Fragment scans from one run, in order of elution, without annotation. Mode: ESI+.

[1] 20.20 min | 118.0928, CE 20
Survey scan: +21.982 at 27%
118.0894   100

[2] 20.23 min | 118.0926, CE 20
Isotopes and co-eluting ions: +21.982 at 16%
118.0902   100

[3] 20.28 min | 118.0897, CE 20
118.0903   100

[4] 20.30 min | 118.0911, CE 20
118.0909   100

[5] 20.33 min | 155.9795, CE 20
98.9791   100

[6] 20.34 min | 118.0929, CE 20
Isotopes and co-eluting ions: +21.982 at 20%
118.0907   100

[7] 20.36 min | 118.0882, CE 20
118.0909   100

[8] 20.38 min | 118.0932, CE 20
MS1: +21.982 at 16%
118.0902   100

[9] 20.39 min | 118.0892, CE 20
118.0904   100

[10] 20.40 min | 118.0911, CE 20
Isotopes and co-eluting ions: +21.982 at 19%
118.0910   100

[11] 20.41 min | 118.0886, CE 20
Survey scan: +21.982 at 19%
118.0908   100

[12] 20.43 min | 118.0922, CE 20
118.0903   100

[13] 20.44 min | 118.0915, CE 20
118.0910   100

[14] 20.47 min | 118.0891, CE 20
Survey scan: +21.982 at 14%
118.0918   100

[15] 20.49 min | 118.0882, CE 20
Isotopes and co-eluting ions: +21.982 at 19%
118.0902   100

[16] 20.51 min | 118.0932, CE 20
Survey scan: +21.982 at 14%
118.0909   100

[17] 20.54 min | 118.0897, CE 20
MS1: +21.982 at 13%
118.0909   100

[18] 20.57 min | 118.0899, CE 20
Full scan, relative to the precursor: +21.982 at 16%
118.0902   100

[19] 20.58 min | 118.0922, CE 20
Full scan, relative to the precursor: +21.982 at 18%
118.0904   100

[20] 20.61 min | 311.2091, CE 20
311.2087   100

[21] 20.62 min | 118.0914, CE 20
118.0908   100

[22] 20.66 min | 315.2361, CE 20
315.2376   100

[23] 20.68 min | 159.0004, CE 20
98.9797   100

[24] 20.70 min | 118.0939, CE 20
118.0911   100

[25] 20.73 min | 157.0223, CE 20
98.9792   100

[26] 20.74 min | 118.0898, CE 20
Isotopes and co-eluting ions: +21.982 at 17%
118.0910   100

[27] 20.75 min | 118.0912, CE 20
118.0900   100

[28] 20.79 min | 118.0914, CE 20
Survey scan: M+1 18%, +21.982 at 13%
118.0901   100

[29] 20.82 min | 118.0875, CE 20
118.0902   100

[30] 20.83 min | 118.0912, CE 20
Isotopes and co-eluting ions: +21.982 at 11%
118.0914   100

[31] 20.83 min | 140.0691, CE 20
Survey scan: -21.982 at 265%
83.0244   100

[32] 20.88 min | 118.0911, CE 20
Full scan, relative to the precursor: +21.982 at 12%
118.0897   100

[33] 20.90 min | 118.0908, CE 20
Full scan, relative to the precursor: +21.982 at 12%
118.0904   100

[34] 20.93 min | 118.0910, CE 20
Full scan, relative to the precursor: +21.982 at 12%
118.0906   100

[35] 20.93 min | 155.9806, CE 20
98.9788   100

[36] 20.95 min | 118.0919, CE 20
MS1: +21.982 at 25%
118.0907   100

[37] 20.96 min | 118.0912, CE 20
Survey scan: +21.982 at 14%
118.0900   100

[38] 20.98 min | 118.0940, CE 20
118.0901   100

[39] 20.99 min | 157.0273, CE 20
98.9793   100; 116.9906   44

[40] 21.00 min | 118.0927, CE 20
118.0900   100

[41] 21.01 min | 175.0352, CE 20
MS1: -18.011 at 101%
118.0911   100

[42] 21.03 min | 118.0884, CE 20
118.0906   100

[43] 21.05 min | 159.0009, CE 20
98.9794   100

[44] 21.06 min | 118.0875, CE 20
118.0892   100

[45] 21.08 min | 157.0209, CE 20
98.9801   100

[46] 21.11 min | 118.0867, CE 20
118.0915   100

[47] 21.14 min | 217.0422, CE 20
98.9795   100; 116.9900   39

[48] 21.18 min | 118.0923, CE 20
118.0914   100

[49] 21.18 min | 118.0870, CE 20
118.0904   100

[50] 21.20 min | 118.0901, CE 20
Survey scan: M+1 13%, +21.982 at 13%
118.0909   100

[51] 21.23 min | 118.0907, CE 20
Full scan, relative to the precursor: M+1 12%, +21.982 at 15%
118.0906   100

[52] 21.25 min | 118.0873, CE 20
118.0899   100

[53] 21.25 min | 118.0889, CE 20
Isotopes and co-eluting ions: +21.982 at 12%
118.0913   100

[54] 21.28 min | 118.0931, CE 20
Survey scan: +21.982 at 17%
118.0902   100

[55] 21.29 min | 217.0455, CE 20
98.9797   100

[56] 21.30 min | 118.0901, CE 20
118.0903   100

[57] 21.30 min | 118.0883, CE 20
118.0905   100

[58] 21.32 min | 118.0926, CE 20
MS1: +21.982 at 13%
118.0908   100

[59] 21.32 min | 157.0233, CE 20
98.9788   100

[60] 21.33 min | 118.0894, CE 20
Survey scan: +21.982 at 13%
118.0905   100

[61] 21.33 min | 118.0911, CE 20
118.0902   100

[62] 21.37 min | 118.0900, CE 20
118.0905   100

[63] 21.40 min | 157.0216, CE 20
98.9797   100

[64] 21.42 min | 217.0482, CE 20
98.9790   100

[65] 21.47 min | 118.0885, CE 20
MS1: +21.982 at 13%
118.0903   100

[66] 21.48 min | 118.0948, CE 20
118.0906   100

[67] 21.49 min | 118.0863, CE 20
118.0905   100

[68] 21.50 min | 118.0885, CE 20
118.0913   100

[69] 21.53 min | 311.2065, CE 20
311.2065   100

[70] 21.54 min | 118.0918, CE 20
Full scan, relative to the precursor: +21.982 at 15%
118.0908   100

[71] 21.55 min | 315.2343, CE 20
315.2393   100

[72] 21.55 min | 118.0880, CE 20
118.0903   100

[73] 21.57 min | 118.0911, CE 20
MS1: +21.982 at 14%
118.0903   100

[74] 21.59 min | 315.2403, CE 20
315.2408   100

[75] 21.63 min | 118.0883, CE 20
118.0898   100

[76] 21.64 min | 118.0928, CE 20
118.0902   100

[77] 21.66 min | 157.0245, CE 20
98.9779   100; 116.9908   49

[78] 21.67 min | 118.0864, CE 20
118.0905   100

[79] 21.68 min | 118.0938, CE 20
118.0905   100

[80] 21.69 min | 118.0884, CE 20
118.0905   100

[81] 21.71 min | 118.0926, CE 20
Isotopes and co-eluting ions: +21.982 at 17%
118.0903   100

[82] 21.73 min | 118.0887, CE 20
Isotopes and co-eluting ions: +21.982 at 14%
118.0905   100

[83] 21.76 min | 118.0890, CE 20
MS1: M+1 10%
118.0900   100

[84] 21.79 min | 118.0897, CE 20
118.0903   100

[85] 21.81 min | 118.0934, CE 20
118.0908   100

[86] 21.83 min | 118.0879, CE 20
118.0908   100

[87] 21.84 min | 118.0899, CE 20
118.0908   100

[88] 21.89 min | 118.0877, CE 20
118.0898   100

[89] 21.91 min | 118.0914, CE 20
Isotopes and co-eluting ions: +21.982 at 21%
118.0905   100

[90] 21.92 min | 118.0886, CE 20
118.0908   100

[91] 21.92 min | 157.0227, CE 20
98.9789   100; 116.9898   84

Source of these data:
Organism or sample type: Homo sapiens
Instrument: Bruker Impact II QqTOF
This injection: clinical group: decompensated NAFLD-related cirrhosis; method: HILIC; SeQuant ZIC-pHILIC Column; Bruker Impact II QqTOF; material: serum; chromatography: HILIC; SeQuant ZIC-pHILIC Column
Dataset: Cirrhosis-related metabolomics study
Accession: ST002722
